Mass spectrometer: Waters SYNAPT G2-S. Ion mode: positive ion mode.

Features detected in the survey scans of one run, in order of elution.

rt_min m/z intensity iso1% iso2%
12.39 675.4371 1.2e3 - -
12.39 822.5175 1.1e3 - -
12.45 784.4969 2.0e3 78 -
12.45 703.4457 1.9e3 - -
12.45 787.5058 1.3e3 - -
12.45 738.9742 1.1e3 - -
12.53 718.4579 1.8e3 - -
12.53 751.4921 1.7e3 - -
12.53 805.5171 1.7e3 - -
12.53 690.4313 1.5e3 - -
12.53 725.4711 1.2e3 - -
12.53 735.7926 1.2e3 - -
12.59 763.4833 1.9e3 - -
12.59 750.4725 1.6e3 - -
12.59 755.4781 1.5e3 - -
12.59 707.4496 1.5e3 - -
12.59 734.4783 1.4e3 - -
12.59 741.4675 1.3e3 - -
12.59 769.3683 1.2e3 - -
12.59 736.3643 1.2e3 - -
12.65 742.4799 2.3e3 - -
12.73 783.5078 1.5e3 - -
12.73 717.4723 1.3e3 - -
12.73 839.5428 1.1e3 - -
12.79 721.4662 1.7e3 - -
12.79 804.5118 1.2e3 - -
12.79 273.1670 1.0e3 - -
12.79 257.1361 8.7e2 - -
12.87 753.4719 1.3e3 - -
12.87 709.4619 1.2e3 - -
12.93 173.0789 2.1e3 - -
13.01 777.4959 1.6e3 - -
13.01 171.1495 1.5e3 - -
13.01 736.4795 1.3e3 - -
13.01 828.5307 1.2e3 - -
13.01 741.4801 1.1e3 - -
13.07 279.0932 1.3e3 - -
13.07 179.0643 1.1e3 - -
13.07 138.1029 1.1e3 - -
13.21 261.1102 1.1e3 - -
13.27 217.1049 2.8e3 - -
13.27 125.0829 2.3e3 - -
13.27 797.5162 1.5e3 - -
13.35 750.5920 1.5e3 - -
13.41 744.5779 3.0e3 - -
13.41 701.6403 2.9e3 - -
13.55 109.9696 2.8e3 - -
13.55 115.9795 2.2e3 - -
13.55 125.9653 1.9e3 - -
13.61 127.9798 1.0e3 - -
13.61 100.9329 8.1e2 - -
13.61 154.9913 5.3e2 - -
13.69 111.9687 3.0e3 - -
13.69 156.8905 2.8e3 - -
13.69 197.9166 1.6e3 - -
13.69 273.8554 9.6e2 - -
13.69 239.8896 9.1e2 - -
13.69 192.8914 5.6e2 - -
13.75 133.9285 1.8e3 - -
13.75 104.9590 4.6e2 - -
13.75 229.8605 4.1e2 - -
13.83 217.8601 1.6e3 - -
13.83 408.7828 3.7e2 - -
13.83 215.8631 3.7e2 - -
13.83 318.7925 2.5e2 - -
13.89 258.8858 1.7e3 22 -
13.89 102.0135 1.1e3 - -
13.89 212.8809 4.0e2 - -
13.89 155.9594 3.5e2 - -
13.89 232.8672 3.1e2 - -
13.97 411.7579 1.7e3 43 26
13.97 135.9926 1.4e3 - -
13.97 172.8623 1.1e3 - -
13.97 295.8356 8.3e2 - -
13.97 210.4083 7.5e2 - -
13.97 173.8699 6.2e2 - -
13.97 240.3920 5.7e2 - -
13.97 276.8816 5.6e2 - -
13.97 228.8912 5.4e2 - -
13.97 193.9496 5.0e2 - -
13.97 194.9284 4.9e2 - -
13.97 357.8417 4.7e2 - -
13.97 334.8224 3.6e2 - -
13.97 363.7901 3.3e2 - -
13.97 278.8440 3.0e2 - -
13.97 277.8884 2.7e2 - -
13.97 253.8563 2.3e2 - -
13.97 107.9517 1.9e2 - -
14.03 172.9774 2.1e3 - -
14.03 209.9443 1.2e3 - -
14.03 136.4630 7.8e2 - -
14.03 177.9014 7.2e2 - -
14.03 171.4192 6.9e2 - -
14.03 159.9633 6.4e2 - -
14.03 260.8625 6.1e2 - -
14.03 145.9301 5.9e2 - -
14.03 201.8644 4.7e2 - -
14.03 216.9334 4.5e2 - -
14.03 246.3708 4.1e2 - -
14.03 263.8590 3.9e2 - -
14.03 220.9288 3.2e2 - -
14.03 262.3563 2.8e2 - -
14.03 259.8845 2.8e2 - -
14.03 414.7644 2.5e2 - -
14.08 218.8676 1.6e3 - -
14.08 453.7833 8.1e2 - -
14.08 219.9272 7.8e2 - -
14.08 385.8357 6.6e2 - -
14.08 149.9547 5.2e2 - -
14.08 252.8984 4.3e2 - -
14.08 128.9727 3.9e2 - -
14.08 127.4582 3.4e2 - -
14.08 211.9272 3.0e2 - -
14.08 410.7669 2.9e2 - -
14.08 295.8684 2.7e2 - -
14.08 128.9511 2.6e2 - -
14.16 234.8628 2.0e3 - -
14.16 183.9324 5.3e2 - -
14.16 392.8123 4.9e2 - -
14.16 373.8120 4.5e2 - -
14.16 263.8723 3.5e2 - -
14.16 251.9109 2.5e2 - -
14.16 277.8796 2.4e2 - -
14.16 270.8632 1.5e2 - -
14.22 248.9029 4.3e2 - -
14.22 285.8814 3.4e2 - -
14.22 389.8158 3.0e2 - -
14.22 174.1286 3.0e2 - -
14.30 247.8927 9.9e2 - -
14.30 339.8322 3.8e2 - -
14.30 115.9398 3.5e2 - -
14.30 230.8934 2.9e2 - -
14.30 210.9347 2.9e2 - -
14.30 226.9533 2.4e2 - -
14.30 248.3583 2.1e2 - -
14.30 271.9062 1.9e2 - -
14.36 110.9614 5.4e2 - -
14.36 174.9383 4.3e2 - -
14.36 355.8021 3.4e2 - -
14.36 252.8941 3.3e2 - -
14.36 179.9377 3.2e2 - -
14.36 298.8564 2.9e2 - -
14.36 333.8243 2.6e2 - -
14.36 125.9734 2.5e2 - -
14.36 267.3726 2.1e2 - -
14.44 153.9192 5.6e2 - -
14.44 189.9432 4.0e2 - -
14.44 460.8143 4.0e2 - -
14.44 273.8855 2.8e2 - -
14.44 256.8842 2.6e2 - -
14.49 287.9202 7.4e2 - -
14.49 270.9166 4.3e2 - -
14.49 224.9076 3.5e2 - -
14.49 269.8542 3.0e2 - -
14.49 234.3797 1.9e2 - -
14.55 357.8427 5.6e2 - -
14.55 329.8439 2.4e2 - -
14.55 223.9596 1.6e2 - -
14.63 419.7890 2.2e2 - -
14.69 334.8590 2.2e2 - -
